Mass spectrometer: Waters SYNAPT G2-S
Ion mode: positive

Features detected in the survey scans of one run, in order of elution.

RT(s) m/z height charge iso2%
152 471.219 4.2e3 - -
152 263.089 3.9e3 - -
157 211.144 1.2e5 - -
157 288.084 5.7e4 - -
157 241.104 3.3e4 - -
157 425.141 1.8e4 - -
157 387.125 1.3e4 - -
157 266.102 7.2e3 - -
157 423.161 7.1e3 - -
157 357.115 5.8e3 - -
157 295.152 4.1e3 - -
161 307.078 1.1e5 - -
161 374.084 5.5e4 - -
161 199.021 5.2e4 - -
161 130.065 3.6e4 - -
161 237.074 1.8e4 - -
161 177.128 1.4e4 - -
161 451.193 1.4e4 - -
161 429.210 1.0e4 - -
161 236.172 7.1e3 - -
161 236.092 5.8e3 - -
161 121.065 3.5e3 - -
166 232.986 5.3e4 - -
166 226.969 2.1e4 - -
166 344.206 2.0e4 - -
166 267.995 9.1e3 - -
166 163.007 6.7e3 - -
166 151.076 5.9e3 - -
166 193.086 5.4e3 - -
166 179.987 5.4e3 - -
166 147.984 4.6e3 - -
169 296.149 2.4e4 - -
169 191.070 2.4e4 - -
169 221.079 1.0e4 - -
169 285.185 9.5e3 - -
169 163.076 7.0e3 - -
169 249.111 6.8e3 - -
174 279.131 1.5e5 - -
174 257.149 1.0e5 - -
174 399.125 3.5e4 - -
174 223.094 1.4e4 - -
174 208.095 1.3e4 - -
174 407.094 1.1e4 - -
174 471.219 8.8e3 - -
174 427.193 5.1e3 - -
174 307.115 4.1e3 - -
178 239.089 4.1e4 - -
178 451.193 2.3e4 1 -
178 217.159 8.6e3 - -
178 225.110 7.8e3 - -
178 483.146 6.9e3 - -
178 367.136 5.5e3 - -
178 120.081 5.5e3 - -
178 463.120 3.8e3 - -
178 230.079 3.8e3 - -
181 521.233 1.3e4 - -
181 463.157 1.2e4 - -
181 417.114 1.1e4 - -
181 323.157 1.0e4 - -
181 461.105 7.8e3 - -
181 467.188 4.6e3 - -
181 395.132 4.1e3 - -
181 469.168 4.0e3 - -
186 191.071 1.2e5 - -
186 272.186 3.8e4 - -
186 393.115 1.6e4 - -
186 330.227 1.6e4 1 -
186 267.120 1.4e4 - -
186 284.185 1.4e4 - -
186 163.076 1.2e4 - -
186 260.090 6.1e3 - -
186 286.108 3.7e3 - -
190 369.206 4.2e4 - -
190 387.162 1.5e4 - -
190 327.104 9.0e3 - -
190 291.131 8.3e3 - -
190 449.177 7.7e3 - -
190 239.068 7.6e3 - -
190 300.087 5.4e3 - -
190 311.147 4.5e3 - -
195 385.146 1.7e4 - -
195 206.081 1.1e4 - -
195 427.156 1.1e4 1 -
195 188.071 9.4e3 - -
195 130.065 9.2e3 - -
195 453.208 9.0e3 - -
195 253.105 4.7e3 - -
195 287.146 4.3e3 - -
198 345.152 1.9e5 - -
198 289.116 5.5e4 - -
198 346.222 2.5e4 - -
198 305.186 1.0e4 - -
198 473.198 5.5e3 - -
198 423.162 5.5e3 - -
198 381.117 5.2e3 - -
203 135.045 1.8e4 - -
203 407.094 1.3e4 - -
203 332.243 1.2e4 - -
203 462.233 1.2e4 1 -
203 239.126 7.9e3 - -
203 337.089 6.9e3 - -
203 455.224 5.0e3 - -
203 209.080 5.0e3 - -
203 437.081 4.3e3 - -
206 415.100 4.4e5 1 -
206 171.081 1.8e5 - -
206 375.107 1.5e5 - -
206 807.209 1.3e5 - -
206 397.089 2.7e4 1 -
206 392.109 2.2e4 - -
206 221.079 1.9e4 - -
206 302.196 1.8e4 - -
206 371.043 1.3e4 - -
206 216.036 1.3e4 2 -
206 153.070 1.1e4 - -
206 411.198 1.1e4 1 -
206 293.081 1.0e4 - -
206 152.062 9.7e3 - -
206 347.157 8.7e3 - -
206 128.062 8.0e3 - -
206 311.091 7.5e3 - -
206 357.096 6.7e3 - -
206 172.976 6.1e3 - -
206 181.086 5.7e3 - -
206 295.095 5.2e3 - -
206 143.086 5.1e3 - -
206 309.131 4.9e3 - -
206 339.086 4.2e3 - -
206 237.044 3.8e3 - -
206 165.071 3.5e3 - -
210 385.147 2.5e4 1 -
210 225.110 1.6e4 - -
210 391.099 1.0e4 - -
210 115.055 9.6e3 - -
210 425.141 6.8e3 - -
210 209.116 5.5e3 - -
210 274.201 3.7e3 - -
215 469.203 1.1e4 - -
215 267.121 7.5e3 - -
215 359.131 5.1e3 - -
218 383.131 7.0e4 - -
218 130.065 2.7e4 - -
218 273.075 2.4e4 - -
218 483.146 2.1e4 - -
218 449.107 8.4e3 - -
218 207.101 7.5e3 - -
218 307.115 3.8e3 - -
223 415.099 7.1e5 1 3
223 171.081 2.4e5 1 1
223 239.068 1.1e5 - -
223 217.086 3.6e4 - -
223 410.144 2.6e4 - -
223 234.113 2.3e4 - -
223 449.141 2.0e4 - -
223 431.072 2.0e4 - -
223 805.194 1.7e4 1 -
223 153.070 1.6e4 - -
223 446.029 1.5e4 - -
223 392.109 1.4e4 - -
223 152.062 1.3e4 - -
223 128.062 1.2e4 - -
223 199.021 1.0e4 - -
223 143.086 9.9e3 - -
223 487.083 6.8e3 - -
223 118.066 6.4e3 - -
223 216.036 6.0e3 - -
223 169.065 3.8e3 - -
223 233.118 3.8e3 - -
223 231.065 3.8e3 - -
227 445.110 1.0e5 1 -
227 341.006 5.5e4 - -
227 334.990 4.0e4 - -
227 247.096 1.7e4 - -
227 215.070 1.3e4 - -
227 425.177 1.2e4 - -
227 201.091 1.1e4 - -
227 269.136 4.8e3 - -
227 381.980 4.6e3 - -
227 313.162 4.5e3 - -
227 481.131 4.3e3 - -
227 141.070 3.8e3 - -
232 185.115 6.4e3 - -
232 358.222 4.0e3 - -
235 399.163 4.3e3 - -
235 461.105 4.3e3 - -
243 509.162 2.6e4 - -
243 227.059 2.6e4 - -
243 211.094 1.6e4 - -
243 328.212 1.1e4 1 -
243 233.077 9.7e3 - -
243 239.139 9.7e3 - -
243 197.081 9.0e3 - -
243 265.105 7.7e3 1 -
243 397.147 4.8e3 - -
243 333.131 4.2e3 - -
247 519.220 8.7e3 - -
247 409.148 4.2e3 - -
252 369.152 2.0e6 1 2
252 293.147 6.1e5 - -
252 271.165 1.6e5 - -
